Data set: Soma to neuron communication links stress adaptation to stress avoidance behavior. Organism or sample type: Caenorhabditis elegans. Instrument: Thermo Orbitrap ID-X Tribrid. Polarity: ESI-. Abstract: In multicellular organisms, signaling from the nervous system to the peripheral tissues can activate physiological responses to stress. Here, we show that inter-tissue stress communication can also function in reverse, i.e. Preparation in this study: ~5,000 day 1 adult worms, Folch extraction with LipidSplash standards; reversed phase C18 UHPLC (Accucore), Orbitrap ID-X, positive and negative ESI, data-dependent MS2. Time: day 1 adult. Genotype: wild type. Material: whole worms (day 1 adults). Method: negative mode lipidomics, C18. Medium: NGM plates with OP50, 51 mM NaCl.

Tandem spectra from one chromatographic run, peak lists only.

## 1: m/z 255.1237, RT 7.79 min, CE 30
-----
- 211.1342:100
-----

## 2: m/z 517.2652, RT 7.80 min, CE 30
-----
- 59.0136:100
- 97.0659:68
- 99.0454:65
- 422.1805:44
-----

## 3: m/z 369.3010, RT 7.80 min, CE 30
-----
- 59.0139:50
- 262.0823:23
- 265.3257:21
- 351.2910:30
- 369.3046:100
-----

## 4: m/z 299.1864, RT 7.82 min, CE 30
-----
- 59.0138:95
- 67.0413:38
- 87.0089:94
- 217.0038:88
- 299.1890:100
-----

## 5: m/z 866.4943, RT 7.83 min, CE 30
-----
- 257.2266:12
- 267.3193:10
- 279.2297:23
- 301.2184:100
- 302.2250:13
- 303.2346:43
- 305.2431:15
- 500.2711:13
- 595.5190:12
- 784.5011:15
-----

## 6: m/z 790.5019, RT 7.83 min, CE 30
-----
- 152.9962:8
- 257.2278:17
- 281.2488:66
- 282.2522:5
- 301.2172:100
- 302.2189:5
- 328.4083:5
- 361.7054:4
- 450.3031:4
- 509.2890:11
-----

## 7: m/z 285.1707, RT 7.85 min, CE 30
-----
- 59.0139:100
- 285.1721:77
-----

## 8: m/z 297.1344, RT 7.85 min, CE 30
-----
- 62.0436:78
- 297.1348:100
-----

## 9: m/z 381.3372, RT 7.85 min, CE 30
-----
- 59.0138:12
- 204.2088:11
- 212.8127:10
- 267.7119:11
- 321.9978:12
- 381.3411:100
-----

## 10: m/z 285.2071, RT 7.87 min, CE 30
-----
- 59.0141:73
- 61.9428:21
- 285.2101:100
-----

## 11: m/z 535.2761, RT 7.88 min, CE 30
-----
- 59.0136:100
- 97.0664:56
- 113.0603:67
- 158.1426:43
- 368.3799:47
-----

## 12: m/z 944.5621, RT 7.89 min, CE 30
-----
- 141.0168:100
- 279.2362:6
-----

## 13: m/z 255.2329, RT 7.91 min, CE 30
-----
- 87.0086:1
- 255.2325:100
-----

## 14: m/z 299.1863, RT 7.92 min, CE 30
-----
- 57.0346:36
- 59.0139:69
- 77.0353:31
- 87.0088:54
- 97.0659:34
- 113.0606:43
- 229.0566:28
- 243.9180:30
- 299.1890:100
-----

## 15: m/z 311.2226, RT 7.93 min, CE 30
-----
- 223.2091:24
- 311.2228:100
-----

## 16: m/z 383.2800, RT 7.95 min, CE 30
-----
- 59.0139:48
- 65.9269:32
- 109.9962:29
- 383.2816:100
-----

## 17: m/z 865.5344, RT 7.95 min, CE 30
-----
- 155.9281:3
- 168.0435:9
- 224.0682:4
- 225.0724:4
- 257.2289:7
- 258.2309:8
- 259.2353:7
- 279.2325:80
- 280.1979:6
- 280.2367:100
- 280.2742:7
- 281.2394:52
- 282.2436:6
- 301.2181:34
- 302.2212:42
- 303.2243:27
- 304.2306:6
- 394.3869:3
- 505.3182:4
- 506.3141:5
- 528.3027:4
- 789.5363:5
- 790.5314:14
- 791.5344:22
-----

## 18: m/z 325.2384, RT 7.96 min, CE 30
-----
- 138.8242:23
- 139.0777:36
- 146.8080:27
- 281.2130:23
- 325.2393:100
-----

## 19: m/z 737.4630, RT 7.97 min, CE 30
-----
- 97.8748:100
- 152.3438:94
- 200.4980:100
-----

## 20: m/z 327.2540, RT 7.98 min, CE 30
-----
- 57.0346:26
- 59.0139:56
- 113.0611:26
- 151.0516:18
- 227.7888:18
- 309.2430:28
- 327.2562:100
-----

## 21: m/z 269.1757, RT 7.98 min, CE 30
-----
- 72.9934:76
- 269.1785:100
-----

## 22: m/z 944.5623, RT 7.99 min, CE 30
-----
- 137.8589:3
- 141.0168:100
- 167.8351:3
- 211.0825:4
- 266.1945:3
- 576.5789:4
-----

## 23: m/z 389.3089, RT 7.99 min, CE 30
-----
- 59.0138:100
- 68.4882:6
- 70.1072:7
- 87.0089:8
- 158.3398:6
- 226.6949:6
-----

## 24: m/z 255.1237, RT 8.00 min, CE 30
-----
- 255.1235:1
- 255.1619:1
- 255.1970:14
- 255.2325:100
- 255.2603:1
-----

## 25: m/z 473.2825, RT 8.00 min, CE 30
-----
- 59.0139:30
- 87.0090:11
- 97.0664:9
- 473.2830:100
-----

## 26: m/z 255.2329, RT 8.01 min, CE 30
-----
- 87.0086:1
- 255.2325:100
-----

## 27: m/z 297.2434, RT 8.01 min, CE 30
-----
- 215.0926:4
- 297.2433:100
-----

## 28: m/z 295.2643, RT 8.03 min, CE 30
-----
- 79.8925:13
- 189.7722:16
- 244.7478:13
- 295.2657:100
-----

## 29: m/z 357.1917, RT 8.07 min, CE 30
-----
- 59.0140:100
- 87.0089:44
- 143.0716:51
- 357.1890:65
-----

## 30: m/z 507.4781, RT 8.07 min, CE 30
-----
- 80.5330:7
- 83.3562:7
- 507.4817:100
-----

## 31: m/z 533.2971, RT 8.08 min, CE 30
-----
- 57.0346:63
- 59.0139:100
- 97.0661:64
- 136.9967:48
- 241.1792:50
-----

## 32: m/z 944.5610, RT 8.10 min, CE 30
-----
- 141.0170:100
- 580.1389:5
- 611.6478:5
-----

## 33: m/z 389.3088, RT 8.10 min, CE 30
-----
- 59.0138:100
- 64.9742:6
- 87.0088:10
- 219.7609:6
-----

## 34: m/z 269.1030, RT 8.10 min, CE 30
-----
- 269.1412:11
- 269.1758:23
- 269.2130:76
- 269.2496:100
-----

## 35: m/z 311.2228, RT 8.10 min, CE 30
-----
- 311.2212:2
- 311.2959:100
-----

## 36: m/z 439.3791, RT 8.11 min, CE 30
-----
- 439.3165:22
- 439.3828:100
- 570.7290:14
- 1328.1565:13
-----

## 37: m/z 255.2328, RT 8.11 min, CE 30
-----
- 87.0087:1
- 255.2326:100
-----

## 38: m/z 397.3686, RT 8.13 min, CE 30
-----
- 59.0137:11
- 187.2025:8
- 351.3634:11
- 397.3732:100
-----

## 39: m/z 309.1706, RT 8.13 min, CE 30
-----
- 51.6858:93
- 55.1901:98
- 57.0800:92
- 58.8569:100
- 145.6304:100
- 204.5314:91
-----

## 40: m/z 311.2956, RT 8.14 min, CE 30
-----
- 311.2002:1
- 311.2209:1
- 311.2957:100
-----
